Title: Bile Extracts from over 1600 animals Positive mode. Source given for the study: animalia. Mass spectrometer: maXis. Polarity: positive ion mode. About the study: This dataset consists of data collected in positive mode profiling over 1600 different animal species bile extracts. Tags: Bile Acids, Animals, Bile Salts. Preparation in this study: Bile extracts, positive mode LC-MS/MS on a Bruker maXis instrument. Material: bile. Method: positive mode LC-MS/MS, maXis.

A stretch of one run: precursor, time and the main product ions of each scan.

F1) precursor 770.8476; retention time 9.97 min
mz | Abund
158.9665 | 0.23
182.8888 | 0.02
216.9213 | 0.02
226.9535 | 1.00
227.9379 | 0.03
227.9601 | 0.03
228.9481 | 0.04
243.9429 | 0.03
294.9386 | 0.18
296.9753 | 0.03
299.1344 | 0.04
340.0280 | 0.02
362.9247 | 0.19
430.9073 | 0.07

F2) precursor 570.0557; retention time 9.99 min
mz | Abund
158.9399 | 0.08
158.9674 | 0.36
159.9616 | 0.05
173.1562 | 0.04
184.8927 | 0.03
226.8789 | 0.05
226.9535 | 1.00
227.9540 | 0.06
228.9588 | 0.04
294.9454 | 0.04
336.9341 | 0.04
453.2587 | 0.09
567.4383 | 0.04
570.0483 | 0.13

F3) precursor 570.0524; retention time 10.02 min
mz | Abund
158.9653 | 0.48
161.0241 | 0.05
162.0493 | 0.06
200.9244 | 0.05
200.9490 | 0.12
226.9497 | 1.00
227.9531 | 0.06
228.9654 | 0.04
264.2707 | 0.05
294.9330 | 0.09
362.9209 | 0.05
453.2448 | 0.09
529.0008 | 0.04
568.4390 | 0.04

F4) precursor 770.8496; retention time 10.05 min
mz | Abund
135.0018 | 0.03
150.0105 | 0.03
158.9659 | 0.23
200.9576 | 0.03
216.9272 | 0.04
226.9523 | 1.00
227.9566 | 0.07
294.8964 | 0.03
294.9411 | 0.10
298.0211 | 0.03
362.9220 | 0.12
430.9078 | 0.07
431.9088 | 0.03
634.9031 | 0.03

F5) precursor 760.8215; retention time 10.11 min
mz | Abund
158.9615 | 0.12
184.0806 | 0.07
200.9546 | 0.10
216.9230 | 0.49
218.9250 | 0.16
226.9534 | 1.00
242.9443 | 0.08
294.9431 | 0.07
295.9352 | 0.07
352.8613 | 0.08
352.9089 | 0.07
422.8784 | 0.08
757.6157 | 0.16
758.6342 | 0.10

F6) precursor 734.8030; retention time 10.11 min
mz | Abund
135.0001 | 0.18
158.9673 | 0.42
200.9534 | 0.16
226.9534 | 1.00
227.9400 | 0.06
252.9679 | 0.06
294.9393 | 0.07
324.8953 | 0.08
326.8944 | 0.06
362.9318 | 0.11
395.0240 | 0.06
430.9121 | 0.06
430.9526 | 0.06
732.8557 | 0.05

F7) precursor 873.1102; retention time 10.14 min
mz | Abund
158.9635 | 0.17
200.9390 | 0.09
226.9523 | 1.00
270.9772 | 0.08
352.9003 | 0.06
362.9232 | 0.33
394.8871 | 0.06
430.9105 | 0.18
462.8712 | 0.05
463.2147 | 0.07
472.9152 | 0.05
498.8940 | 0.16
869.7585 | 0.06
870.7387 | 0.06

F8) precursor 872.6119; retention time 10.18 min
mz | Abund
158.9673 | 0.25
226.9511 | 0.90
270.9759 | 0.15
294.9428 | 0.19
336.9242 | 0.12
362.8919 | 0.11
362.9246 | 0.24
404.9152 | 0.10
430.8601 | 0.10
430.9118 | 0.39
498.8807 | 0.11
869.7567 | 0.12
870.7647 | 0.10
872.6153 | 1.00

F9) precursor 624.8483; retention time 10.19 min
mz | Abund
158.9670 | 0.13
216.9222 | 0.23
218.9197 | 0.09
226.9541 | 0.21
247.9318 | 0.04
415.9763 | 0.04
455.9789 | 0.05
475.9849 | 0.04
477.9893 | 0.11
540.0025 | 0.22
557.9321 | 0.04
558.0166 | 0.08
622.0258 | 1.00
623.0336 | 0.21

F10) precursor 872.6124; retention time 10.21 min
mz | Abund
158.9648 | 0.04
173.1584 | 0.04
226.9510 | 0.25
270.9849 | 0.05
294.9397 | 0.07
362.9266 | 0.14
363.9408 | 0.04
430.9023 | 0.14
472.8882 | 0.04
498.8890 | 0.03
532.8999 | 0.03
869.6855 | 0.04
869.7385 | 0.05
872.6113 | 1.00

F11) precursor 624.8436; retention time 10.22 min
mz | Abund
158.9645 | 0.09
200.9508 | 0.04
216.9239 | 0.11
218.9220 | 0.05
226.9510 | 0.17
289.9424 | 0.04
393.9688 | 0.05
455.9901 | 0.05
477.9898 | 0.09
540.0066 | 0.17
558.0123 | 0.08
621.9108 | 0.05
622.0243 | 1.00
623.0251 | 0.22

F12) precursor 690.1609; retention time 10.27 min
mz | Abund
158.9642 | 0.15
200.9553 | 0.12
216.9232 | 0.63
226.9521 | 1.00
239.0928 | 0.17
270.9825 | 0.12
284.9129 | 0.12
357.0587 | 0.16
359.0316 | 0.18
360.0033 | 0.12
360.9993 | 0.17
361.0247 | 0.15
686.4340 | 0.18
690.1581 | 0.70

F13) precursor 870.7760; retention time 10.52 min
mz | Abund
135.0020 | 0.09
158.9617 | 0.12
216.9221 | 0.11
226.9514 | 1.00
256.9423 | 0.07
270.9719 | 0.17
294.9328 | 0.05
325.0069 | 0.05
362.9030 | 0.14
363.9341 | 0.04
430.9168 | 0.17
498.8758 | 0.05
566.8928 | 0.05
587.4879 | 0.05

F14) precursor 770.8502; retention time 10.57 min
mz | Abund
158.9658 | 0.23
162.0495 | 0.03
216.9259 | 0.02
226.9051 | 0.06
226.9518 | 1.00
227.9594 | 0.06
294.9373 | 0.07
297.9984 | 0.02
362.8425 | 0.02
362.9262 | 0.19
363.9260 | 0.02
430.9088 | 0.05

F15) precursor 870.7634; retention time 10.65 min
mz | Abund
135.0083 | 0.09
158.9663 | 0.26
200.9329 | 0.09
226.9507 | 1.00
243.9389 | 0.06
270.9494 | 0.06
294.9392 | 0.11
362.8756 | 0.06
362.9268 | 0.21
396.9157 | 0.10
420.8573 | 0.07
430.8846 | 0.11
430.9250 | 0.11
870.7624 | 0.15

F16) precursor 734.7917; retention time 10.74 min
mz | Abund
135.0048 | 0.12
158.9657 | 0.25
200.9530 | 0.14
204.9827 | 0.05
226.9523 | 1.00
244.9720 | 0.04
270.9745 | 0.05
294.9362 | 0.14
328.9215 | 0.05
362.8795 | 0.05
362.9330 | 0.08
430.9184 | 0.04
668.5723 | 0.05
673.4870 | 0.04

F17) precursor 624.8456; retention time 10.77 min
mz | Abund
158.9651 | 0.19
200.9521 | 0.04
216.9250 | 0.08
217.9394 | 0.04
226.9547 | 0.23
331.9539 | 0.04
415.9778 | 0.04
477.9861 | 0.08
539.9942 | 0.12
540.9837 | 0.04
557.9955 | 0.06
621.8683 | 0.07
622.0302 | 1.00
623.0313 | 0.21

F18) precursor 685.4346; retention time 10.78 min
mz | Abund
134.9993 | 0.08
158.9772 | 0.13
175.9652 | 0.06
176.0460 | 0.06
176.0634 | 0.07
200.9480 | 0.06
216.9285 | 0.11
226.9512 | 0.16
269.9902 | 0.06
281.0051 | 0.06
315.1843 | 0.06
345.1141 | 0.07
360.0118 | 0.06
685.4338 | 1.00

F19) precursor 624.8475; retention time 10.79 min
mz | Abund
158.9649 | 0.06
200.9542 | 0.07
216.9207 | 0.08
226.9528 | 0.19
340.3397 | 0.04
393.9626 | 0.04
413.9735 | 0.04
475.9884 | 0.05
477.9802 | 0.07
540.0029 | 0.20
558.0070 | 0.07
621.9120 | 0.04
622.0247 | 1.00
623.0411 | 0.16

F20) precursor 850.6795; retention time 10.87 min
mz | Abund
135.0086 | 0.06
158.9686 | 0.07
226.9456 | 0.28
241.0671 | 0.05
270.9681 | 0.05
294.9279 | 0.06
329.2587 | 0.05
389.9460 | 0.05
430.9086 | 0.07
722.5388 | 0.07
850.6702 | 1.00

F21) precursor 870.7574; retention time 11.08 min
mz | Abund
158.9630 | 0.12
162.0537 | 0.07
200.9546 | 0.12
226.9050 | 0.11
226.9528 | 1.00
258.9519 | 0.06
294.9313 | 0.10
362.9335 | 0.09
392.8559 | 0.06
407.9728 | 0.07
430.8923 | 0.12
430.9170 | 0.11
498.8999 | 0.06
870.7693 | 0.32

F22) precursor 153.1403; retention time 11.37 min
mz | Abund
96.0866 | 0.11
111.0971 | 0.11
126.1145 | 0.05
153.1394 | 1.00

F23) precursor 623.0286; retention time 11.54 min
mz | Abund
158.9675 | 0.28
214.9912 | 0.13
226.9496 | 0.67
329.9640 | 0.13
331.9609 | 0.15
350.9855 | 0.13
373.9719 | 0.13
393.9750 | 0.14
455.9885 | 0.27
475.9949 | 0.45
477.9896 | 0.44
540.0042 | 1.00
558.0108 | 0.38
623.0338 | 0.62

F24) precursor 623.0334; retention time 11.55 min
mz | Abund
147.0072 | 0.19
158.9640 | 0.40
213.0113 | 0.24
226.9577 | 0.20
331.9522 | 0.46
393.9629 | 0.39
415.9781 | 0.25
455.9851 | 0.24
477.9409 | 0.25
477.9973 | 0.43
540.0023 | 1.00
540.9944 | 0.19
558.0185 | 0.43
623.0314 | 0.89

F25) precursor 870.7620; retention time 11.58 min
mz | Abund
158.9689 | 0.25
162.0524 | 0.06
176.0652 | 0.07
226.9517 | 1.00
227.9483 | 0.07
256.9688 | 0.06
294.9333 | 0.13
310.9223 | 0.07
311.9331 | 0.06
362.9254 | 0.17
430.8997 | 0.10
447.8990 | 0.06
460.8673 | 0.06
498.8824 | 0.06

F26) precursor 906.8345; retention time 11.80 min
mz | Abund
158.9652 | 0.11
226.9513 | 1.00
292.9671 | 0.03
294.9375 | 0.11
312.0435 | 0.03
362.9270 | 0.36
367.0730 | 0.03
430.9051 | 0.22
431.8784 | 0.03
431.9216 | 0.03
498.8528 | 0.03
498.9051 | 0.05
566.9048 | 0.04
903.7083 | 0.03

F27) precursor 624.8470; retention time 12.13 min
mz | Abund
158.9639 | 0.09
200.9505 | 0.06
216.9215 | 0.11
226.9503 | 0.16
391.9741 | 0.05
393.9771 | 0.05
415.9764 | 0.06
455.9818 | 0.07
477.9926 | 0.08
540.0077 | 0.19
541.0159 | 0.05
558.0041 | 0.06
622.0275 | 1.00
623.0266 | 0.24

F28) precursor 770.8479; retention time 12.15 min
mz | Abund
158.9687 | 0.19
184.0750 | 0.03
216.9196 | 0.04
226.8906 | 0.03
226.9525 | 1.00
243.9404 | 0.03
294.9421 | 0.09
359.8812 | 0.02
362.8847 | 0.04
362.9255 | 0.15
430.8947 | 0.06

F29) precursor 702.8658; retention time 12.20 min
mz | Abund
158.9655 | 0.26
226.9514 | 1.00
227.9636 | 0.02
294.9352 | 0.05
362.9245 | 0.12
430.9150 | 0.04

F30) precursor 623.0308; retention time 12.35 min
mz | Abund
287.9418 | 0.12
289.9396 | 0.10
331.9532 | 0.11
351.9570 | 0.12
393.9673 | 0.23
413.9716 | 0.14
415.9682 | 0.12
455.9845 | 0.26
475.9910 | 0.26
477.9839 | 0.32
540.0049 | 1.00
541.0142 | 0.12
558.0116 | 0.34
623.0327 | 0.92

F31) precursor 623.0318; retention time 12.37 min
mz | Abund
331.9558 | 0.13
351.9563 | 0.10
393.9686 | 0.24
413.9711 | 0.12
415.9790 | 0.12
455.9856 | 0.18
457.9868 | 0.06
475.9937 | 0.21
477.9889 | 0.33
478.9861 | 0.07
540.0085 | 0.89
541.0032 | 0.10
558.0162 | 0.29
623.0306 | 1.00

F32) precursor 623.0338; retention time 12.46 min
mz | Abund
289.9419 | 0.09
331.9514 | 0.10
351.9606 | 0.12
353.9544 | 0.08
393.9696 | 0.28
413.9770 | 0.16
415.9724 | 0.15
455.9891 | 0.19
475.9914 | 0.30
477.9865 | 0.38
540.0061 | 1.00
541.0045 | 0.12
558.0172 | 0.38
623.0299 | 0.92

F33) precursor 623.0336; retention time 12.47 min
mz | Abund
289.9400 | 0.08
331.9507 | 0.14
351.9594 | 0.11
393.9694 | 0.24
413.9747 | 0.18
415.9751 | 0.17
455.9875 | 0.21
457.9830 | 0.09
475.9909 | 0.21
477.9879 | 0.40
540.0060 | 1.00
541.0021 | 0.15
558.0168 | 0.38
623.0319 | 0.99

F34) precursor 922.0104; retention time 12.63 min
mz | Abund
140.0719 | 0.06
301.0640 | 0.05
301.1393 | 1.00
302.1525 | 0.07
622.0197 | 0.06
644.0260 | 0.08
922.0166 | 0.82

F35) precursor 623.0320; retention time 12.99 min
mz | Abund
289.9450 | 0.08
331.9545 | 0.12
351.9586 | 0.09
393.9711 | 0.20
413.9762 | 0.16
415.9724 | 0.17
455.9863 | 0.17
457.9839 | 0.06
475.9929 | 0.22
477.9890 | 0.43
540.0051 | 1.00
541.0085 | 0.14
558.0190 | 0.33
623.0304 | 0.91

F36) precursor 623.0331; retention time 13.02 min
mz | Abund
289.9405 | 0.06
331.9530 | 0.15
351.9615 | 0.10
393.9688 | 0.19
413.9771 | 0.15
415.9727 | 0.14
455.9883 | 0.20
457.9817 | 0.07
475.9941 | 0.25
477.9893 | 0.40
540.0073 | 1.00
541.0096 | 0.13
558.0176 | 0.33
623.0323 | 0.86

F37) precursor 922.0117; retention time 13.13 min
mz | Abund
301.1351 | 0.21
302.1496 | 0.06
477.8412 | 0.04
622.0093 | 0.05
644.0159 | 0.05
922.0174 | 1.00

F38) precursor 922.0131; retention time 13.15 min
mz | Abund
201.0741 | 0.04
301.1378 | 0.31
301.1927 | 0.05
302.1387 | 0.09
622.0253 | 0.11
644.0259 | 0.12
922.0028 | 1.00

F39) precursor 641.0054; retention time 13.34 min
mz | Abund
601.9158 | 0.23
602.0206 | 1.00
603.0385 | 0.14
640.9969 | 0.15

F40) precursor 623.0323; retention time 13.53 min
mz | Abund
331.9538 | 0.11
351.9593 | 0.09
353.9579 | 0.06
393.9694 | 0.23
413.9756 | 0.17
415.9712 | 0.16
455.9873 | 0.21
457.9851 | 0.07
475.9937 | 0.22
477.9888 | 0.39
540.0060 | 1.00
541.0088 | 0.12
558.0176 | 0.34
623.0316 | 0.93

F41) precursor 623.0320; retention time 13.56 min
mz | Abund
289.9434 | 0.06
331.9542 | 0.13
351.9589 | 0.11
393.9686 | 0.23
413.9771 | 0.15
415.9725 | 0.13
455.9854 | 0.20
457.9822 | 0.07
475.9955 | 0.23
477.9883 | 0.45
540.0067 | 1.00
541.0074 | 0.13
558.0175 | 0.33
623.0328 | 0.98

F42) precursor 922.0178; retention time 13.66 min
mz | Abund
112.0401 | 0.04
298.9920 | 0.04
301.1367 | 0.26
361.0042 | 0.04
565.9667 | 0.06
622.0143 | 0.04
677.9661 | 0.04
788.5748 | 0.04
808.0637 | 0.04
922.0105 | 1.00

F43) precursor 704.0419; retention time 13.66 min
mz | Abund
270.8411 | 0.06
602.0239 | 0.19
644.0138 | 1.00
645.0190 | 0.19
680.0007 | 0.08

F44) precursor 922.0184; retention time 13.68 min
mz | Abund
301.0828 | 0.06
301.1383 | 0.21
302.1522 | 0.07
305.2019 | 0.06
644.0063 | 0.11
790.0097 | 0.11
922.0141 | 1.00

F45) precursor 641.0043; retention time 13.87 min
mz | Abund
318.2180 | 0.15
365.9167 | 0.14
569.1855 | 0.18
601.9441 | 0.28
602.0242 | 1.00
603.0350 | 0.29
